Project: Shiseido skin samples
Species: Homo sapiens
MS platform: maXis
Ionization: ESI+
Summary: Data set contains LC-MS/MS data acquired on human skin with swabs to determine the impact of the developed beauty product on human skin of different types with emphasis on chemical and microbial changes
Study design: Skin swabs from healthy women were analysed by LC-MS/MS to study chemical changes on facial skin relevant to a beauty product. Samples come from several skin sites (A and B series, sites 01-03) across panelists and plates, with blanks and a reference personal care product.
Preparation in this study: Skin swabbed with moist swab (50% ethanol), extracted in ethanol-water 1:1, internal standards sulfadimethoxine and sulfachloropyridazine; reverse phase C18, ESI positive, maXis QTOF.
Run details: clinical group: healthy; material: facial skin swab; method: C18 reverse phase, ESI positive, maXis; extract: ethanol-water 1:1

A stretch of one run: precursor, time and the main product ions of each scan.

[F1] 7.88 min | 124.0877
# peak_mz	Int.
101.040	9
124.087	100

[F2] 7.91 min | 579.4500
# peak_mz	Int.
139.055	4
139.108	6
145.087	18
163.150	5
189.106	6
216.103	6
297.273	7
311.294	100
312.301	11
312.347	7
313.659	6
339.311	5
377.229	5
398.831	5
429.357	9
439.752	7
527.307	5
576.375	6
576.872	5
577.375	5
577.878	4
579.442	17

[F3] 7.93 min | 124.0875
# peak_mz	Int.
123.092	11
123.970	4
124.037	4
124.057	2
124.087	100

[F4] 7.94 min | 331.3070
# peak_mz	Int.
117.074	15
182.890	17
191.089	17
251.276	13
253.256	19
262.917	20
270.849	23
270.883	12
329.125	23
329.153	9
329.192	20
331.303	100

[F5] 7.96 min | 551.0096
# peak_mz	Int.
89.087	17
113.130	22
133.084	100
137.971	25
171.135	28
221.146	27
279.890	21
290.140	19
311.304	26
312.294	24
340.021	26
364.333	31
382.935	25
440.862	26
455.375	22
465.226	31
471.369	20
526.665	21
528.009	40
536.998	78
537.997	23
549.009	33

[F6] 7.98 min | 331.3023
# peak_mz	Int.
132.094	18
135.085	10
145.103	13
147.084	16
149.045	5
157.109	16
187.127	12
250.843	15
311.849	9
313.295	16
313.320	6
314.208	12
314.306	8
329.219	12
331.299	100

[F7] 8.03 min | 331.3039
# peak_mz	Int.
83.063	24
147.085	15
149.079	14
181.123	19
183.045	9
216.870	27
284.178	19
313.298	15
314.291	19
329.181	37
329.241	18
331.303	100

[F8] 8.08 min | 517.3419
# peak_mz	Int.
87.044	42
90.065	17
95.084	14
102.066	16
111.116	16
133.085	16
135.096	13
166.088	18
175.097	38
188.102	33
277.163	17
304.193	14
350.344	13
369.374	18
377.215	21
397.245	14
419.215	17
432.901	22
513.979	14
514.862	27
515.364	17
517.336	100

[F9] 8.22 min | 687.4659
# peak_mz	Int.
177.120	5
206.967	6
237.155	5
255.231	5
309.291	5
486.322	5
563.365	5
574.883	5
595.691	5
620.400	15
622.125	5
626.420	6
638.359	5
648.693	6
661.439	5
675.958	5
684.449	12
684.536	11
684.893	5
684.953	9
685.451	25
687.466	100

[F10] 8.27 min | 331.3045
# peak_mz	Int.
95.019	18
101.040	19
107.964	16
151.095	6
222.234	18
263.140	14
270.043	13
284.896	15
289.842	15
313.290	15
314.290	19
319.955	20
329.195	24
331.302	100

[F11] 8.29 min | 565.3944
# peak_mz	Int.
85.099	33
89.057	31
111.116	30
133.086	100
135.099	31
155.181	37
177.112	58
189.041	30
197.225	30
221.142	36
224.066	34
239.155	30
254.289	36
275.160	48
283.174	32
377.204	39
377.795	42
421.236	58
439.256	49
526.290	52
532.354	39
563.379	65

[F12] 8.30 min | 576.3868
# peak_mz	Int.
133.053	9
133.086	17
189.146	6
333.190	7
337.346	6
341.347	6
343.348	9
349.074	6
377.217	5
391.918	6
417.368	8
422.253	8
443.282	6
469.361	7
522.201	5
561.865	7
565.406	7
565.884	11
572.392	8
573.903	10
574.407	11
576.386	100

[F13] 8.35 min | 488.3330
# peak_mz	Int.
89.060	13
133.084	6
166.092	6
173.080	4
177.114	7
188.109	8
223.132	3
254.151	3
265.165	4
283.172	5
336.257	3
342.357	3
351.192	4
351.696	4
477.341	4
477.844	9
478.352	5
481.265	3
481.282	4
485.853	3
486.424	3
488.330	100

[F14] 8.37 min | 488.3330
# peak_mz	Int.
89.059	6
133.086	9
139.028	5
199.172	4
233.116	4
249.070	3
250.069	3
285.809	4
305.133	4
351.194	6
361.184	3
396.221	4
398.231	3
413.284	4
421.245	3
437.230	5
445.249	3
465.387	4
477.856	4
484.202	4
486.399	3
488.332	100

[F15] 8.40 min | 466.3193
# peak_mz	Int.
89.062	50
133.083	22
245.116	13
301.175	28
302.846	27
323.109	18
332.809	12
345.821	14
400.795	10
438.245	13
459.322	13
464.411	22
466.317	100

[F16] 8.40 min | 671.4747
# peak_mz	Int.
115.072	3
133.084	3
173.121	3
191.128	2
199.173	2
233.173	4
313.212	3
326.797	3
345.255	2
355.074	3
358.815	2
373.138	3
397.282	3
516.901	2
529.374	3
629.525	3
640.349	3
668.143	2
668.467	2
668.570	5
669.430	2
671.471	100

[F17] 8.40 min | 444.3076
# peak_mz	Int.
89.066	6
107.968	11
210.112	21
226.950	15
241.880	13
264.908	15
265.137	15
287.244	17
321.876	14
343.817	10
384.695	14
385.767	9
425.384	14
427.253	13
433.378	16
441.740	13
442.441	13
444.305	100

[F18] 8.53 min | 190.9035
# peak_mz	Int.
172.001	39
172.095	100
184.337	20

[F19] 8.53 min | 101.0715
# peak_mz	Int.
100.508	13
101.071	100

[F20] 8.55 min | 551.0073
# peak_mz	Int.
171.156	64
199.149	60
228.910	50
246.925	42
285.006	49
296.937	58
297.265	58
311.290	62
347.173	57
383.750	46
385.738	45
441.989	67
471.988	51
526.980	43
527.849	53
528.148	82
531.722	42
535.450	100
535.534	44
536.465	56
537.009	51
537.484	68

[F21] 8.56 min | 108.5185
# peak_mz	Int.
84.565	16
89.007	69
108.519	100

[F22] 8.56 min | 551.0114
# peak_mz	Int.
121.101	56
135.969	42
165.942	41
189.013	50
254.095	33
282.873	41
320.937	39
377.205	60
380.811	32
398.767	42
412.795	45
421.244	41
430.789	48
509.066	37
512.968	48
527.994	100
530.483	41
535.477	36
536.979	94
537.512	51
538.016	87
545.934	39

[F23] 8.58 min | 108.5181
# peak_mz	Int.
99.515	100
108.516	56

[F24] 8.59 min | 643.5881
# peak_mz	Int.
117.088	17
143.106	9
171.019	15
177.111	13
205.149	8
207.084	10
226.836	9
290.202	9
381.007	8
391.305	24
392.302	12
407.208	7
522.776	12
531.944	8
558.357	9
587.551	12
623.503	9
637.429	10
639.926	8
640.428	7
641.932	8
643.590	100

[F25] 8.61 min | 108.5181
# peak_mz	Int.
107.974	71
108.059	100

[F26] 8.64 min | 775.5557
# peak_mz	Int.
101.098	41
159.137	48
175.132	72
229.092	29
233.176	88
302.217	51
389.251	81
419.281	29
447.282	48
491.337	34
505.347	96
563.371	43
603.397	70
621.423	36
622.411	39
680.454	41
689.984	32
712.825	32
737.507	100
756.166	29
766.780	39
772.019	29

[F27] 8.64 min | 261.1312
# peak_mz	Int.
150.093	11
242.904	8
243.131	10
243.954	9
261.131	100

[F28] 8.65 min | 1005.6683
# peak_mz	Int.
117.092	3
171.138	5
179.066	3
199.170	2
227.200	3
415.987	2
547.642	2
588.561	2
594.868	3
639.319	3
652.313	3
722.943	3
732.658	3
788.583	3
805.708	3
825.161	3
833.503	3
853.596	2
861.543	4
969.650	3
1001.711	3
1005.668	100

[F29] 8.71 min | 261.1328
# peak_mz	Int.
175.056	15
184.100	20
202.859	16
220.871	14
237.945	16
261.134	100

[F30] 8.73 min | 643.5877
# peak_mz	Int.
117.091	18
131.113	9
155.018	15
158.097	10
171.013	18
183.208	14
260.142	8
261.073	11
299.195	9
333.185	9
349.196	10
371.059	9
382.976	9
388.272	8
391.306	24
437.227	8
441.419	8
444.719	11
544.405	12
587.554	18
628.088	10
643.595	100

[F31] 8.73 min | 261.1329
# peak_mz	Int.
174.860	10
204.182	10
219.121	4
261.132	100

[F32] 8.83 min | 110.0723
# peak_mz	Int.
108.517	78
110.070	100

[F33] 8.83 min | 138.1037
# peak_mz	Int.
102.014	11
138.106	100

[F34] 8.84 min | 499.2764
# peak_mz	Int.
162.909	20
182.896	10
204.190	9
260.990	8
271.233	9
283.145	14
299.903	8
338.345	10
445.736	9
496.233	2
497.256	12
497.372	5
497.604	8
499.278	100

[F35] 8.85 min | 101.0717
# peak_mz	Int.
101.071	100

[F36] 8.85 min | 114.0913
# peak_mz	Int.
114.032	23
114.093	100

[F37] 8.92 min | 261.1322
# peak_mz	Int.
184.886	9
196.871	16
218.164	17
220.119	12
232.153	13
243.129	5
258.898	10
261.133	100

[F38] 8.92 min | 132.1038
# peak_mz	Int.
86.097	39
92.984	4
100.016	30
115.965	26
116.975	23
117.961	56
118.966	27
132.105	100

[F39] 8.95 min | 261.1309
# peak_mz	Int.
109.064	96
123.053	100
202.063	66
231.212	67
259.107	39

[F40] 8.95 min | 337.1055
# peak_mz	Int.
140.071	46
328.955	29
335.162	54
337.104	100

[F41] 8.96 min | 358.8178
# peak_mz	Int.
178.901	75
184.884	69
190.908	81
191.904	79
245.059	70
292.805	47
319.778	67
356.965	13
357.159	59
357.189	75
357.230	100
357.271	65
357.309	24

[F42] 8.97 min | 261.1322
# peak_mz	Int.
107.964	12
149.059	8
177.131	4
183.097	15
185.105	10
261.132	100

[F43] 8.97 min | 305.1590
# peak_mz	Int.
194.197	7
234.894	13
240.184	4
241.022	12
262.905	8
280.891	19
281.075	2
282.011	10
286.915	17
289.156	13
305.155	100

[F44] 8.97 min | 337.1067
# peak_mz	Int.
158.970	10
284.059	10
315.753	11
319.284	7
335.234	9
337.104	100

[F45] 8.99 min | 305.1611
# peak_mz	Int.
97.098	15
206.117	12
207.067	4
258.892	22
259.231	17
263.889	10
279.902	14
281.904	17
305.157	100

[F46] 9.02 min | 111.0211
# peak_mz	Int.
100.013	54
109.016	100

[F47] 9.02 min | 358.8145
# peak_mz	Int.
163.072	28
190.903	100
208.914	35
236.769	6
293.289	16
305.222	31
357.211	22

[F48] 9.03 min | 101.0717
# peak_mz	Int.
101.071	100
101.103	12

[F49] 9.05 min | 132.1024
# peak_mz	Int.
86.097	66
109.019	24
114.022	17
115.962	43
132.100	100

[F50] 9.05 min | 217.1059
# peak_mz	Int.
136.113	28
217.104	100

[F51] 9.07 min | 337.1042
# peak_mz	Int.
151.096	7
169.024	14
221.119	15
322.325	11
334.124	10
335.181	18
337.103	100

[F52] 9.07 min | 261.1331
# peak_mz	Int.
109.073	5
161.097	9
186.076	7
254.904	11
259.222	9
261.133	100

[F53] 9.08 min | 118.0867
# peak_mz	Int.
100.068	9
118.087	100

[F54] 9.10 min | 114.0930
# peak_mz	Int.
114.058	13
114.090	100

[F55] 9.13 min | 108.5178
# peak_mz	Int.
99.516	30
108.515	100

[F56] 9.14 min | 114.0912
# peak_mz	Int.
111.935	18
114.091	100

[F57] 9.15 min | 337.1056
# peak_mz	Int.
80.945	16
135.001	21
151.095	16
319.288	16
321.322	19
334.385	3
335.155	19
335.218	14
337.106	100

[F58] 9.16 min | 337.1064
# peak_mz	Int.
159.088	14
176.118	23
190.904	42
220.963	12
313.856	9
317.191	25
334.884	18
337.102	100

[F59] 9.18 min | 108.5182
# peak_mz	Int.
107.969	96
108.517	100

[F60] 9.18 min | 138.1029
# peak_mz	Int.
96.082	22
138.101	100

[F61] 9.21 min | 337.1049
# peak_mz	Int.
80.946	14
155.142	13
163.149	10
166.162	9
188.923	16
203.147	13
282.820	16
335.143	10
335.187	25
335.208	15
335.246	8
337.101	100

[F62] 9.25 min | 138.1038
# peak_mz	Int.
110.100	100
121.073	26

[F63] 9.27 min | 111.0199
# peak_mz	Int.
106.018	100
